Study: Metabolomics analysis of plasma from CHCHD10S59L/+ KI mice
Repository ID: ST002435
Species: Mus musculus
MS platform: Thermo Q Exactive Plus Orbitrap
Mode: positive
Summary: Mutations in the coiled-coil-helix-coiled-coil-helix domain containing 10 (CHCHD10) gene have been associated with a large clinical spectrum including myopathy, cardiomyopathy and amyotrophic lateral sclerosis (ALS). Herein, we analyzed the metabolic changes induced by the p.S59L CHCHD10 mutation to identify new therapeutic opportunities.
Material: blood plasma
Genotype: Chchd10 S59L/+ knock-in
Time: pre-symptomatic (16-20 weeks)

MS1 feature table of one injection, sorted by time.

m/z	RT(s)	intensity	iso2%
482.829	554	6.4e5	-
541.867	554	5.1e5	-
247.141	554	1.7e6	-
511.176	554	1.6e6	-
550.388	554	7.4e5	-
106.087	554	1.6e6	-
84.082	554	1.0e6	-
538.388	555	6.8e5	-
148.061	555	7.1e5	-
580.435	556	1.3e6	-
98.097	556	5.4e5	-
219.098	557	6.6e5	-
104.071	558	7.9e5	-
175.072	559	2.2e6	-
434.303	559	9.3e5	-
548.373	559	6.6e5	-
372.168	559	6.1e5	-
344.230	560	2.1e6	23
61.041	560	6.7e5	-
259.166	560	5.3e5	-
102.056	560	2.8e6	-
142.948	560	6.6e5	-
166.087	560	1.2e6	-
83.061	560	1.1e6	-
125.000	560	6.9e5	-
311.124	561	1.7e6	-
562.328	561	9.6e5	-
523.857	561	8.8e5	18
500.841	561	7.5e5	-
506.361	561	5.9e5	-
482.830	561	5.5e5	-
76.040	562	1.1e6	-
578.419	562	9.6e5	-
527.381	562	9.1e5	-
72.082	562	6.8e5	-
168.066	562	3.1e6	-
98.985	562	1.8e6	-
122.097	562	1.3e6	-
173.021	562	9.4e5	-
608.394	562	6.8e5	9
666.400	563	5.8e5	-
618.378	563	5.4e5	-
76.040	564	2.5e6	-
398.139	564	1.2e6	-
652.384	564	8.4e5	-
203.103	564	1.5e6	-
176.129	564	8.0e5	-
217.119	564	5.2e5	-
176.092	564	2.3e6	-
542.325	565	2.3e6	-
152.071	565	1.2e6	-
638.276	566	3.0e6	9
106.087	566	1.5e6	-
162.113	566	9.4e5	-
112.076	566	6.5e5	-
83.061	566	1.3e6	-
91.059	566	1.1e6	-
302.172	566	5.2e5	-
497.160	566	2.1e6	-
151.116	566	5.2e5	-
74.097	566	8.0e5	-
480.346	567	1.7e6	-
88.076	567	1.2e6	-
511.360	567	6.9e5	-
246.109	567	2.0e6	-
278.124	567	1.4e6	-
523.856	567	1.3e6	-
58.066	567	9.1e5	-
500.840	567	7.3e5	-
482.829	567	5.8e5	-
275.124	567	8.6e5	-
510.357	568	2.9e6	-
553.407	568	1.4e6	-
122.097	568	1.9e6	-
76.040	568	1.0e6	-
285.156	568	5.0e5	-
299.172	568	5.6e5	-
247.129	569	2.5e6	-
571.361	569	7.2e5	-
88.076	569	1.2e6	-
100.112	569	8.8e5	-
59.074	569	1.7e6	-
114.092	570	5.9e5	-
106.087	570	1.7e6	-
316.187	570	1.6e6	-
102.092	570	1.1e6	-
60.082	570	9.3e5	-
226.105	570	6.9e5	-
134.081	570	2.4e6	-
204.353	570	5.2e5	-
100.112	571	1.0e6	-
572.373	571	9.7e5	-
131.090	571	6.9e5	-
104.108	571	3.1e6	-
116.035	571	7.2e5	-
542.323	571	1.5e6	-
102.091	571	1.2e6	-
558.297	571	1.0e6	-
502.329	571	7.1e5	-
723.457	571	7.1e5	-
151.116	571	5.9e5	-
308.092	571	3.2e6	-
432.124	571	2.6e6	-
61.041	571	8.0e5	-
508.341	571	5.4e5	-
87.056	572	1.8e6	-
260.113	572	8.9e5	-
223.053	572	6.0e5	-
498.163	572	5.5e5	-
431.131	572	2.0e6	-
330.074	572	5.8e5	-
116.071	573	3.4e6	-
176.129	573	1.5e6	-
478.328	573	7.0e5	-
174.076	573	7.4e5	-
203.114	573	3.3e6	-
518.324	573	2.7e6	-
606.297	573	1.2e6	-
144.066	574	1.6e6	-
534.297	574	1.8e6	-
590.323	574	1.8e6	7
161.092	574	1.4e6	-
478.330	574	7.2e5	-
114.067	575	9.4e5	-
217.130	575	1.6e6	-
571.355	575	1.3e6	-
133.074	575	1.2e6	-
104.108	576	2.7e6	-
87.056	576	7.9e5	-
699.411	576	1.7e6	-
362.132	576	9.3e5	-
566.323	577	1.6e6	-
276.145	577	1.2e6	-
582.298	577	1.1e6	-
61.041	577	8.4e5	-
548.373	577	3.5e6	-
134.081	577	3.4e6	6
536.373	577	1.2e6	-
110.028	577	1.2e6	-
132.117	577	8.1e5	-
154.059	578	1.2e6	-
104.108	578	2.9e6	-
524.059	578	6.2e5	-
125.000	579	1.3e6	-
506.361	579	1.1e6	-
58.555	579	4.9e5	-
677.427	580	2.5e6	-
535.357	580	1.2e6	-
592.347	580	1.1e6	-
524.692	580	7.0e5	-
600.891	580	5.0e5	-
170.033	580	1.1e6	-
264.150	580	7.6e5	-
303.193	580	6.9e5	-
200.052	581	7.7e5	-
568.362	581	6.0e5	-
593.350	581	5.0e5	-
548.362	581	1.4e6	-
132.093	581	1.4e6	-
482.326	581	9.1e5	-
136.048	581	8.3e5	-
95.061	581	5.0e5	-
534.851	582	9.8e5	-
665.418	582	6.2e5	-
111.010	582	5.3e5	-
504.345	582	8.6e5	-
169.046	582	1.7e6	-
591.334	582	9.4e5	-
128.020	582	3.2e6	16
141.066	582	2.8e6	-
130.050	582	2.4e6	-
152.036	582	1.8e6	-
534.341	582	9.9e5	-
598.876	582	5.3e5	-
279.101	583	8.5e5	-
61.041	583	6.8e5	-
533.341	583	2.6e6	-
590.332	583	1.9e6	-
203.007	583	7.5e5	-
192.062	584	1.6e6	24
497.160	584	1.0e6	-
123.041	584	6.4e5	-
265.016	584	5.1e5	-
58.066	584	4.8e5	-
83.061	585	1.1e6	-
287.111	585	1.2e6	-
538.424	585	1.1e6	-
112.007	585	5.4e5	-
345.702	585	4.8e5	-
156.102	585	6.8e5	-
267.023	585	6.6e5	-
548.312	586	5.3e5	-
314.124	586	7.9e5	-
413.093	586	6.4e5	-
651.411	587	2.1e6	-
130.066	587	4.9e5	-
104.107	587	3.1e6	-
185.033	587	2.1e6	-
152.032	587	5.9e5	-
169.059	588	3.2e6	-
210.073	588	6.8e5	-
132.054	588	6.7e5	-
502.330	588	1.3e6	-
151.048	588	9.2e5	-
271.659	588	6.7e5	-
152.032	588	5.4e5	-
315.116	588	3.1e6	16
148.074	588	1.7e6	-
790.994	588	1.2e6	-
688.381	588	1.1e6	21
102.056	588	9.2e5	-
98.985	588	7.8e5	-
520.648	588	6.3e5	-
589.319	588	4.9e5	-
215.052	588	3.0e6	20
344.694	588	1.6e6	-
544.327	589	5.3e5	-
116.071	589	2.9e6	-
508.341	589	2.8e6	-
588.317	589	1.4e6	-
520.027	589	8.9e5	-
560.336	589	4.9e5	-
171.077	589	3.1e6	-
468.309	589	1.0e6	-
131.047	589	4.9e5	-
778.993	589	1.4e6	-
149.081	589	1.2e6	-
187.145	589	5.7e5	-
520.827	589	5.0e5	-
125.000	590	1.7e6	-
230.096	590	8.0e5	-
316.224	590	6.7e5	-
420.287	590	4.8e5	-
766.994	590	1.5e6	-
333.195	591	8.3e5	-
478.330	591	2.6e6	-
591.350	591	5.3e5	-
496.634	591	1.6e6	-
289.178	591	9.2e5	-
523.300	591	6.9e5	-
98.985	592	1.4e6	-
496.055	592	1.2e6	-
332.694	592	2.1e6	-
479.335	592	6.0e5	-
564.316	592	2.4e6	19
664.380	592	1.3e6	-
132.102	592	1.9e6	-
536.296	592	1.4e6	-
122.097	593	1.8e6	-
61.041	593	8.1e5	-
496.043	593	7.4e5	-
143.082	594	1.7e6	-
627.411	594	1.1e6	-
147.096	594	5.4e5	-
204.124	594	2.4e6	-
74.097	594	7.0e5	-
568.325	595	1.0e6	-
498.163	595	1.0e6	-
522.357	595	7.1e5	-
185.033	595	2.0e6	-
200.092	595	1.8e6	-
61.041	595	6.5e5	-
279.171	595	2.1e6	-
88.076	595	1.1e6	-
413.093	595	5.0e5	-
510.393	596	3.2e6	6
287.111	596	2.0e6	-
83.061	596	1.2e6	-
516.307	596	2.5e6	-
532.281	596	2.4e6	-
230.150	597	6.1e5	-
159.113	597	2.2e6	-
585.340	597	1.1e6	-
161.092	598	9.3e5	-
584.336	598	3.2e6	-
248.150	599	1.8e6	-
152.071	599	5.8e5	-
205.119	599	5.7e5	-
175.108	599	1.4e6	-
72.082	599	7.7e5	-
316.224	600	2.5e6	-
141.066	600	1.4e6	-
189.124	601	1.6e6	-
252.108	601	8.3e5	-
61.041	601	6.8e5	-
116.071	601	3.2e6	-
234.098	601	2.5e6	-
74.097	601	8.9e5	-
83.061	601	1.0e6	-
106.087	602	1.6e6	-
88.076	602	1.4e6	-
220.093	602	4.8e5	-
540.367	602	1.9e6	-
103.039	602	1.4e6	-
534.320	603	1.8e6	-
176.165	603	1.2e6	-
325.188	604	6.6e5	-
144.066	604	1.5e6	-
184.095	604	1.1e6	-
60.081	604	1.1e6	-
127.051	604	8.4e5	-
85.029	604	7.1e5	-
134.045	604	6.6e5	-
161.846	605	5.4e5	-
119.090	605	3.3e6	-
138.055	605	2.1e6	-
141.959	605	1.5e6	-
200.069	605	8.1e5	-
162.382	605	7.1e5	-
560.336	605	2.6e6	-
165.120	605	1.0e6	-
558.322	605	6.8e5	-
59.073	606	2.6e6	-
182.986	606	1.8e6	-
60.081	606	1.3e6	-
85.029	606	9.8e5	-
535.325	606	5.4e5	-
116.071	606	2.9e6	-
103.040	606	3.5e6	-
171.149	606	6.1e5	-
122.097	607	2.3e6	-
166.086	607	6.2e5	-
147.085	607	5.8e5	-
162.057	607	1.2e6	-
116.107	607	1.1e6	-
207.106	607	5.4e5	-
175.108	608	1.7e6	-
59.074	608	2.3e6	-
299.161	608	1.4e6	-
538.352	609	1.6e6	-
258.151	609	1.0e6	-
61.040	609	9.3e5	-
221.186	609	5.8e5	-
180.100	609	5.8e5	-
182.986	609	1.9e6	-
141.959	609	1.5e6	-
120.087	609	5.0e5	-
113.964	609	4.9e5	-
315.229	610	9.3e5	-
83.061	610	1.3e6	-
352.246	610	7.7e5	-
236.163	610	6.5e5	-
120.102	610	6.3e5	-
139.052	610	5.0e5	-
104.108	610	3.1e6	-
273.122	610	1.9e6	-
297.179	610	1.1e6	-
196.097	611	6.3e5	-
160.125	611	5.3e5	-
550.315	611	3.0e6	-
262.129	612	1.2e6	-
184.072	612	1.1e6	-
349.075	612	8.4e5	-
60.045	612	6.8e5	-
229.046	613	5.9e5	-
174.113	614	8.9e5	-
279.171	614	7.9e5	-
558.320	615	8.3e5	-
74.097	615	9.2e5	-
512.336	616	2.9e6	6
152.071	616	1.7e6	-
83.061	616	9.1e5	-
191.103	616	6.2e5	-
176.129	617	2.8e6	-
61.041	617	7.4e5	-
173.129	618	9.3e5	-
144.056	618	6.8e5	-
187.108	619	1.1e6	-
213.124	619	1.0e6	-
72.082	619	6.6e5	-
309.130	619	3.4e6	-
267.664	619	2.0e6	-
203.140	619	5.4e5	-
84.045	619	6.5e5	-
144.084	620	2.4e6	-
141.066	620	2.8e6	-
291.119	620	6.6e5	-
114.092	620	6.3e5	-
261.181	621	6.1e5	-
128.071	621	1.7e6	-
547.386	621	8.7e5	-
182.058	621	2.9e6	10
309.179	621	8.8e5	-
61.041	621	8.5e5	-
145.099	622	2.9e6	-
84.081	622	1.5e6	-
58.066	622	1.2e6	-
259.666	622	1.2e6	-
518.325	622	1.4e6	-
86.061	622	6.1e5	-
267.134	622	1.5e6	-
83.061	622	1.4e6	-
58.066	623	1.1e6	-
74.097	623	8.9e5	-
149.100	623	7.8e5	-
510.320	624	1.8e6	-
132.077	624	3.3e6	-
88.076	624	1.2e6	-
110.072	625	5.1e5	-
310.134	625	4.8e5	-
